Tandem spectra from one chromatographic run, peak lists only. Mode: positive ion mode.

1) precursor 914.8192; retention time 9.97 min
mz,intensity
914.8101,100
88.1129,13
603.5309,9
897.7601,6
599.4966,3
573.4884,3
601.5219,2
853.7430,2
627.5371,2
601.5039,2
615.5010,1
599.5205,1
577.5378,1
597.4837,1
911.8509,1
571.4808,1
601.5500,1
277.2199,1
589.4808,1
575.4875,1

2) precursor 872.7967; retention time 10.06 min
mz,intensity
575.5041,100
599.5027,58
573.4885,43
601.5185,42
855.7406,41
577.5121,18
576.5052,12
598.4884,10
574.4926,7
837.7313,5
578.5228,4
550.4908,4
551.4932,4
579.5258,3
600.5104,3
263.2373,3
572.4783,3
549.4852,3
597.4877,2
869.9750,2

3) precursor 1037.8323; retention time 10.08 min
mz,intensity
1037.8312,100
952.7440,87
184.0743,5
977.6993,4
925.7402,4
59.0632,3
977.7692,3
977.7290,2

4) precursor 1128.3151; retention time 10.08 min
mz,intensity
1128.3136,100
429.0894,15
355.0701,14
281.0511,6
503.1067,5
1111.2852,5
221.0844,4
341.0190,4
295.1035,2
577.1221,2
415.0357,2
369.1209,1
207.0323,1
651.1465,1
1124.7115,1
266.9989,1
147.0660,1
489.0576,1
1095.2560,1
400.9867,1

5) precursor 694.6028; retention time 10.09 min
mz,intensity
579.5370,100
694.6119,37
677.5894,11
457.3608,5
253.2579,4
407.2608,3
153.0906,3
417.3347,3
265.2565,2

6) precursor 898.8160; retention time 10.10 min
mz,intensity
601.5209,100
881.7566,97
599.5049,77
577.5131,42
625.5159,38
576.5106,33
627.5287,24
550.4938,24
551.4980,23
578.5251,20
624.5093,19
575.5051,18
598.4902,18
579.5283,17
626.5233,15
603.5283,15
600.5099,12
549.4886,11
863.7464,7
602.5215,7
623.5062,6
895.9089,6
339.2903,5
314.2706,5
653.5469,5
597.4908,5
313.2727,4
574.4947,4

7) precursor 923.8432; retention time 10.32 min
mz,intensity
578.5241,100
577.5203,64
650.5223,30
906.7628,23
624.5071,21
649.5198,12
623.5016,10
311.2378,5
312.2411,4
293.2305,3
313.2758,3
339.2900,2
920.8257,2

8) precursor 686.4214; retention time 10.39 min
mz,intensity
342.0170,100
369.3548,83
431.1084,67
283.0457,55
431.0923,22
357.0665,20
221.0917,16

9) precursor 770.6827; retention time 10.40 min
mz,intensity
770.6844,100
341.1757,45
342.1826,38
100.1141,33
370.3596,16
184.0724,5
369.3576,5
697.6787,3
524.4600,3
83.0850,2
581.5475,2
369.3484,1
233.2299,1
161.1266,1

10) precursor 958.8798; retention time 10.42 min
mz,intensity
958.8714,100
102.1293,18
100.1136,2
88.1151,1

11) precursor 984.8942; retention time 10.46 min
mz,intensity
984.8906,100
102.1288,16
100.1137,2
967.7676,1
981.7685,1
967.8046,1

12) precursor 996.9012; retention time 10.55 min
mz,intensity
996.8940,100
88.1132,11
979.7203,1
651.5305,1
979.6894,1
677.5530,1
993.7478,1
979.7598,1
979.8128,1

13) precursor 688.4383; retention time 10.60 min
mz,intensity
369.3490,100
161.1341,5
243.2128,4
215.1718,4
203.1829,4
89.0669,4
287.2831,3
233.2306,3
177.1154,3

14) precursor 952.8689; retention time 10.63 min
mz,intensity
631.5668,100
633.5822,70
935.8055,64
653.5483,46
605.5494,42
651.5348,30
623.5044,22
625.5189,19
629.5511,16
679.5657,15
655.5732,12
339.2918,9
607.5641,9
579.5378,8
627.5294,8
287.2369,7
577.5205,6
369.3337,5
285.2233,5
269.2291,5
313.2607,5
949.7900,4
341.3047,4
603.5330,4
917.7844,4

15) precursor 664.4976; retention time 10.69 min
mz,intensity
608.3879,100
496.2721,67
552.3448,47
369.3498,37
495.2652,37
102.1332,30
629.5261,30
647.4294,28
552.3174,26
647.6719,21
369.3659,18
233.1887,17
608.4304,14
417.2040,11
88.1098,10
87.0485,8

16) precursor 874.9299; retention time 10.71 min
mz,intensity
601.5183,100
575.5057,97
577.5214,86
874.9346,65
857.7622,26
603.5303,17
857.9108,16
787.6066,15
88.1135,10
857.8745,7
603.5552,6
184.0717,5
839.7535,5
339.2892,5
601.5615,4
137.1371,3
102.1283,3
602.5193,3
579.5784,3
573.4877,3
549.4933,3

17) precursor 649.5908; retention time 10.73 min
mz,intensity
649.5876,100
369.3521,17
562.4019,11
361.3115,10
373.3121,7
387.3294,2
333.2848,1
243.2112,1
347.2873,1
427.3569,1
88.1137,1
219.2137,1
81.0715,1
147.1147,1
259.2438,1
261.2623,1
189.1631,1
271.2193,1
233.2245,1
163.1453,1
305.2544,1
277.2147,1
287.2759,1
149.1299,1
217.1954,1
205.1990,1
537.4654,1
247.2419,1

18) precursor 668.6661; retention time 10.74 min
mz,intensity
370.3560,100
371.3593,73
369.3523,42
161.1330,3
147.1166,3

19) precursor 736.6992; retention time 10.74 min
mz,intensity
88.1126,100
736.6905,87
719.5908,25
431.2857,14
88.0779,9
184.0702,9
701.5557,6
334.1688,5
369.3584,4
195.0040,4
282.2835,4

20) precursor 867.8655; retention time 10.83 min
mz,intensity
580.5386,100
579.5349,73
253.2544,3
578.6863,2
865.0480,2

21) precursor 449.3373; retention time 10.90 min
mz,intensity
449.3396,100
59.0635,73
88.1149,15
102.1303,14
103.1400,5
103.1299,2

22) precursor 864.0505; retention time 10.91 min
mz,intensity
564.5436,100
563.5385,54
566.5602,26
590.5596,21
846.8019,18
565.5543,15
604.5347,12
589.5572,8
603.5399,7
592.5760,6
562.5251,6
576.5071,4
591.5668,3
561.5115,3
575.5070,2

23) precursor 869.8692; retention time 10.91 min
mz,intensity
581.5417,100
582.5451,82
580.5388,54
579.5323,12
854.8142,3

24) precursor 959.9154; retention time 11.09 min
mz,intensity
662.6165,100
660.6002,98
602.5223,76
601.5188,49
661.6111,48
659.5960,46
942.8556,27
632.5704,19
630.5543,17
686.6160,17
688.6329,14
604.5389,12
658.5787,10
576.5068,10
631.5630,10
574.4918,9
629.5504,9
603.5308,8
575.5024,8
634.5875,7
573.4862,5
685.6116,5
687.6334,5
657.5831,4
924.8369,4

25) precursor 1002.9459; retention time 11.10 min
mz,intensity
1002.9396,100
986.0574,16
963.8339,10
88.1162,4
943.8022,4
100.1144,3
968.0043,3
968.0335,3
925.7970,3
901.7969,2
901.8410,2
942.8061,1
621.5784,1
984.9556,1
943.7619,1
943.8226,1
141.0962,1
207.2134,1

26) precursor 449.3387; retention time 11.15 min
mz,intensity
449.3393,100
59.0639,42
102.1296,9
328.9851,6
88.1062,4
88.1124,2

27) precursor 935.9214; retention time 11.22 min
mz,intensity
662.6161,100
636.6003,76
634.5847,60
578.5233,52
606.5541,51
661.6135,42
635.5964,34
608.5712,31
577.5193,30
633.5796,29
605.5488,26
607.5676,17
580.5374,13
552.5078,10
551.5039,7
579.5347,7
918.8548,5
664.6293,3
932.8970,3

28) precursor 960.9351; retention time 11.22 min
mz,intensity
661.6132,100
687.6290,56
577.5190,51
633.5803,38
605.5501,25
659.5973,24
603.5355,21
631.5660,19
943.8677,7
663.6281,6
575.5011,4
689.6403,2

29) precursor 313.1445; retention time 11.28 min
mz,intensity
149.0235,100
91.0561,58
313.1469,31
205.0859,27
105.0299,12
296.1986,6
121.0308,6
239.0715,6
239.1161,6
269.0419,6
271.9541,4
221.1774,4
65.0404,4
187.0377,4
269.0709,4
88.1155,3
144.9834,3
141.0356,3

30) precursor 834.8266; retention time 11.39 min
mz,intensity
834.8259,100
535.5461,53
561.5596,50
184.0730,38
563.5745,15
533.5248,6
775.5087,4
817.7948,4
799.8551,3
775.5303,3
651.5379,2
831.9651,2
651.5038,2

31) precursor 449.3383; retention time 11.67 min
mz,intensity
449.3398,100
59.0632,43
366.1607,4
102.1308,3
389.0412,3
88.1129,3
389.1960,2
407.2604,2
337.1673,2
362.2107,2
364.1312,2
407.0696,1
366.2039,1
181.0880,1
89.1161,1
408.1267,1
391.1643,1
388.9602,1
328.9673,1

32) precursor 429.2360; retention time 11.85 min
mz,intensity
429.2399,100
102.1300,6
165.0908,6
371.1750,5
88.1148,4
368.9030,4
103.1318,4
341.0202,3
272.1574,3
324.9930,2
369.2055,2
383.3279,2
368.9492,2
368.9580,2
163.1106,2
89.1195,2
264.9884,2
324.9732,1
308.9974,1
308.9664,1
368.9922,1
401.3328,1
385.0084,1
239.9551,1
370.1689,1
350.9605,1
346.9732,1
329.0159,1

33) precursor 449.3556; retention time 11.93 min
mz,intensity
59.0632,100
102.1275,7
88.1131,5
366.2096,4

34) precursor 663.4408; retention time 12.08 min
mz,intensity
495.2682,100
551.3287,96
607.3936,95
576.4198,41
439.2030,35
562.4076,27
102.1276,10
383.1411,8
327.0794,5
603.2383,5
88.1129,3

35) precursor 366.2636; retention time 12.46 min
mz,intensity
279.0939,100
88.1131,57
366.2602,18
201.0460,12

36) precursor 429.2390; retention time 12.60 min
mz,intensity
429.2426,100
102.1298,6
88.1129,4
371.1765,3
368.9505,3
103.1324,3
308.9572,3
165.0910,3
383.3235,2
341.0229,2
371.1554,1
368.9788,1
89.1177,1
368.9124,1
347.0072,1

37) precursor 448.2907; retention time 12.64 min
mz,intensity
448.2950,100
88.1131,30
327.9574,15
365.2310,13
299.9624,12
102.1295,10
413.2905,7
378.9179,7
370.9189,6
413.2616,6
387.9962,5
388.2554,5
149.0219,5
413.9564,5
310.0105,4
258.9852,4
107.9644,3
343.9301,3
387.9504,3
305.0947,3
165.0946,3
351.9864,3
344.0505,3
84.0828,3
149.0298,3
328.0080,2
328.0489,2
413.2260,2

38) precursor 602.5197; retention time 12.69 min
mz,intensity
602.5107,100
88.1134,33
212.1195,5
417.2567,4
525.2291,3
525.2098,3
441.3938,2
385.3326,2
416.2550,2
542.2390,1
413.2783,1
133.0862,1
515.2917,1
102.1298,1

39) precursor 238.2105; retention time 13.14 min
mz,intensity
88.1137,100
238.2122,20
196.1448,18
221.1501,11
196.1089,7
84.0823,6
112.0512,6
154.0981,5
98.9768,3
137.0330,3
155.0818,3
137.0709,3
154.0615,3
179.0820,2
179.1532,2
196.9537,2

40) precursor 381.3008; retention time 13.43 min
mz,intensity
381.2987,100
102.1279,14
260.9568,13
88.1144,11
280.0990,9
320.9477,8
103.1327,5
321.2070,5
280.1966,3
238.9279,3
280.1500,2
364.3170,2
363.0049,2
321.0000,2
202.0568,2
279.0909,2
280.1665,1
216.9899,1
320.9694,1
320.9857,1
320.9199,1
269.0318,1
261.0244,1
98.9759,1

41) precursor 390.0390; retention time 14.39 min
mz,intensity
88.1136,100
329.8647,90
294.9095,82
329.8828,45
276.8998,35
107.9635,35
102.1336,32
346.0355,26
373.3122,14
284.9021,12
271.9359,12
149.0273,9
135.0021,8
80.9501,3

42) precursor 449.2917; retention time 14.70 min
mz,intensity
449.2897,100
59.0631,77
389.0737,4
102.1286,3
389.0002,2

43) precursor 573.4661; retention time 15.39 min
mz,intensity
573.4636,100
59.0627,19
513.1785,8
453.1978,3
415.2771,3
88.1129,2
415.2598,1

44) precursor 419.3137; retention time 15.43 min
mz,intensity
419.3124,100
149.0232,78
88.1139,25
358.9506,19
340.9383,16
71.0878,11
293.1751,9
275.1672,8
85.1027,8
298.9428,7
59.0645,7
127.1486,6
336.1982,6
167.0318,6
89.1170,5
314.9618,5
358.9878,5
359.0432,5
257.0003,4
232.9736,4
314.9722,3
102.1297,3
363.1646,2
358.9325,2
359.1319,2
359.1774,2

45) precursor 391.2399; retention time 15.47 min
mz,intensity
149.0240,100
167.0347,12
279.1593,7
71.0877,3
121.0289,2
113.1334,2
57.0725,2

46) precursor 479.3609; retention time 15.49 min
mz,intensity
88.1137,100
89.1168,25

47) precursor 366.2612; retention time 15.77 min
mz,intensity
279.0944,100
88.1136,46
366.2604,13
201.0479,12

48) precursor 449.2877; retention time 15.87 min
mz,intensity
59.0631,100
449.2892,91
102.1293,3
350.3428,3

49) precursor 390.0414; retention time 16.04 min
mz,intensity
88.1139,100
329.8639,73
294.9103,72
329.9780,50
329.9559,45
276.8919,41
355.2855,41
346.0254,40
329.8874,22
294.9290,21
80.9518,21
271.9355,20
149.0271,19
390.0380,18
348.9888,17
312.9263,16
264.0209,15
252.9030,15
107.9668,14
102.1285,14
143.1563,11
271.9492,10
304.9648,5

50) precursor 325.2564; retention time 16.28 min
mz,intensity
88.1133,100
264.9927,23
238.1552,18
223.1093,12
264.9498,10
208.1719,9
242.1860,9
224.1100,8
308.2703,7
102.1300,7
84.0820,4
242.1492,4
204.9394,4
283.1696,4
196.1431,4
181.0629,3
265.0366,3
224.1428,3
139.0169,3
197.1639,3
307.2143,2
220.9685,2
107.9683,2
266.1119,2
59.0595,2
127.0869,2
224.0768,2
222.9774,2

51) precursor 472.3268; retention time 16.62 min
mz,intensity
472.3308,100
414.2729,65
413.2654,44
315.1818,16
427.2982,14
102.1276,11
88.1142,10
133.0854,7
411.9883,6
121.0630,4
132.1406,3
165.0893,2
367.9782,2
277.2216,2
209.1186,2

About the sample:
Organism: Mus musculus
Sample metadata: material: plasma; enos background: +/+; genotype: db/m; health: control
Dataset: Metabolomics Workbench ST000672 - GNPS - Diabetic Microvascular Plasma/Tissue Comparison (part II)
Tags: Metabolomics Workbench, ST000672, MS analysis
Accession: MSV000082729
